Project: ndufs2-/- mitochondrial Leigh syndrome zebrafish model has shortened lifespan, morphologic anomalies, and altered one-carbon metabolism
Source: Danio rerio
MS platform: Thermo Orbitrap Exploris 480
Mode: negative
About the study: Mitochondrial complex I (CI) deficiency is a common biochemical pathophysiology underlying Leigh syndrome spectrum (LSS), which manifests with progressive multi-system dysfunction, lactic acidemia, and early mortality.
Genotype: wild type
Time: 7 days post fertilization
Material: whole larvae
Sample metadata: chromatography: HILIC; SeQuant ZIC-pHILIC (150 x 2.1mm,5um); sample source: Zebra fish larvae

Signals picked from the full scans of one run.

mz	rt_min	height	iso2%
116.973	7.19	3.0e5	-
543.112	7.19	2.8e5	-
207.040	7.19	2.5e5	-
328.004	7.19	1.6e5	-
142.918	7.19	1.5e5	-
432.138	7.19	1.4e5	-
168.990	7.19	1.2e5	-
327.124	7.19	1.2e5	-
157.062	7.19	1.0e5	-
310.033	7.21	1.8e6	34
333.999	7.21	1.2e6	-
239.078	7.21	8.6e5	-
222.062	7.21	8.1e5	-
187.098	7.21	7.7e5	-
161.046	7.21	7.4e5	-
702.323	7.21	6.5e5	-
994.997	7.21	6.1e5	-
326.007	7.21	5.2e5	-
164.039	7.21	3.7e5	-
585.097	7.21	2.4e5	-
290.048	7.21	2.3e5	-
601.071	7.21	1.9e5	-
348.088	7.21	1.8e5	-
996.502	7.21	1.7e5	-
806.134	7.21	1.7e5	-
459.116	7.21	1.6e5	-
608.290	7.21	1.6e5	-
160.028	7.21	1.5e5	-
383.966	7.21	1.4e5	-
169.087	7.21	1.3e5	-
96.970	7.24	1.3e6	-
332.001	7.24	1.2e6	-
243.099	7.24	1.1e6	-
288.051	7.24	7.6e5	-
277.052	7.24	5.2e5	-
996.000	7.24	3.3e5	-
367.992	7.24	2.4e5	-
257.240	7.24	2.0e5	-
244.167	7.24	1.4e5	-
374.010	7.24	1.3e5	-
663.330	7.24	1.2e5	-
361.008	7.24	1.0e5	-
366.109	7.26	2.0e6	45
210.983	7.26	1.9e6	-
189.041	7.26	5.3e5	-
283.069	7.26	2.9e5	-
321.002	7.26	2.4e5	-
200.024	7.26	2.3e5	-
319.004	7.26	2.2e5	-
292.087	7.26	2.1e5	-
221.025	7.26	2.0e5	-
348.071	7.26	1.5e5	-
341.220	7.26	1.1e5	-
228.206	7.26	1.1e5	-
126.905	7.26	1.1e5	-
111.009	7.29	1.6e6	-
420.103	7.29	1.3e6	-
80.917	7.29	1.2e6	-
92.928	7.29	9.9e5	-
208.935	7.29	5.5e5	-
235.997	7.29	3.9e5	-
110.899	7.29	3.2e5	-
162.839	7.29	2.8e5	-
271.950	7.29	2.5e5	-
174.041	7.29	2.3e5	-
136.892	7.29	2.1e5	-
426.131	7.29	1.9e5	-
84.021	7.29	1.7e5	-
130.023	7.29	1.6e5	-
189.004	7.29	1.4e5	-
118.970	7.29	1.2e5	-
275.055	7.31	1.6e6	-
112.988	7.31	1.2e6	-
273.110	7.31	1.1e6	-
301.058	7.31	8.6e5	-
94.925	7.31	8.1e5	-
330.061	7.31	7.5e5	-
248.946	7.31	7.0e5	-
427.127	7.31	6.3e5	-
283.030	7.31	6.2e5	-
246.948	7.31	5.9e5	-
134.895	7.31	5.4e5	-
252.936	7.31	3.7e5	-
379.069	7.31	3.6e5	-
211.084	7.31	3.4e5	-
162.041	7.31	3.2e5	-
317.032	7.31	3.1e5	-
254.934	7.31	3.0e5	-
269.071	7.31	2.8e5	-
195.811	7.31	2.8e5	-
332.058	7.31	2.4e5	-
233.078	7.31	2.1e5	-
373.173	7.31	2.0e5	-
199.805	7.31	2.0e5	-
200.021	7.31	2.0e5	-
232.094	7.31	1.9e5	-
202.084	7.31	1.7e5	-
156.031	7.31	1.5e5	-
282.034	7.31	1.5e5	-
161.057	7.31	1.4e5	-
308.117	7.33	1.7e6	-
323.080	7.33	1.2e6	-
167.024	7.33	1.1e6	-
347.085	7.33	7.5e5	-
447.185	7.33	6.6e5	-
307.120	7.33	5.1e5	-
205.036	7.33	5.0e5	-
108.902	7.33	5.0e5	-
359.049	7.33	5.0e5	-
238.094	7.33	4.7e5	-
733.336	7.33	4.5e5	-
287.053	7.33	4.4e5	-
310.079	7.33	4.3e5	-
357.032	7.33	3.7e5	-
197.808	7.33	3.5e5	-
303.055	7.33	3.4e5	-
279.005	7.33	3.4e5	-
375.112	7.33	3.3e5	-
130.958	7.33	2.6e5	-
337.052	7.33	2.5e5	-
218.031	7.33	2.5e5	-
237.994	7.33	2.1e5	-
327.182	7.33	2.0e5	-
562.767	7.33	2.0e5	-
322.083	7.33	1.9e5	-
103.004	7.33	1.4e5	-
242.008	7.33	1.3e5	-
136.992	7.33	1.1e5	-
171.030	7.36	1.7e6	-
166.014	7.36	1.1e6	-
264.090	7.36	7.6e5	-
167.017	7.36	5.8e5	-
163.025	7.36	3.4e5	-
255.237	7.36	2.0e5	-
135.031	7.36	1.4e5	-
297.281	7.36	1.4e5	-
165.006	7.38	5.6e5	-
131.047	7.38	3.1e5	-
411.128	7.38	1.9e5	-
336.047	7.40	1.5e6	-
189.089	7.40	9.8e5	-
188.021	7.40	9.1e5	-
149.072	7.40	8.3e5	-
191.068	7.40	7.7e5	-
124.016	7.40	5.8e5	-
202.998	7.40	5.7e5	-
303.059	7.40	5.3e5	-
413.072	7.40	5.3e5	-
224.980	7.40	5.2e5	-
561.245	7.40	4.2e5	-
190.018	7.40	3.2e5	-
387.166	7.43	1.6e6	-
346.083	7.43	1.5e6	-
559.248	7.43	1.5e6	-
261.132	7.43	1.0e6	-
692.315	7.43	9.5e5	-
821.388	7.43	7.1e5	-
149.046	7.43	6.5e5	-
1083.527	7.43	6.2e5	-
131.060	7.43	6.1e5	-
425.076	7.43	5.2e5	-
371.085	7.43	4.8e5	-
203.995	7.43	4.4e5	-
451.127	7.43	4.0e5	-
124.041	7.43	3.1e5	-
428.179	7.43	2.9e5	-
895.320	7.43	2.9e5	-
816.352	7.43	2.8e5	-
808.382	7.45	7.1e5	-
554.212	7.45	6.8e5	-
212.066	7.45	5.0e5	-
167.025	7.45	3.6e5	-
285.271	7.45	3.4e5	-
560.230	7.45	2.4e5	-
163.073	7.48	1.7e6	-
310.126	7.48	1.5e6	-
211.002	7.48	4.4e5	-
355.067	7.48	2.9e5	-
938.956	7.50	9.8e5	-
1059.044	7.50	7.5e5	-
460.160	7.50	7.2e5	-
239.116	7.50	7.1e5	-
126.031	7.50	5.1e5	-
203.259	7.50	4.2e5	-
87.009	7.52	1.8e6	-
143.035	7.52	1.1e6	-
241.030	7.52	9.5e5	-
141.056	7.52	9.5e5	-
222.062	7.52	9.0e5	-
365.052	7.52	8.7e5	-
808.884	7.52	7.7e5	-
226.778	7.52	7.2e5	-
87.045	7.52	6.6e5	-
152.012	7.52	5.6e5	-
552.140	7.52	5.0e5	-
376.137	7.52	4.8e5	-
245.959	7.52	4.6e5	-
96.021	7.52	4.1e5	-
83.014	7.52	3.9e5	-
96.993	7.52	3.3e5	-
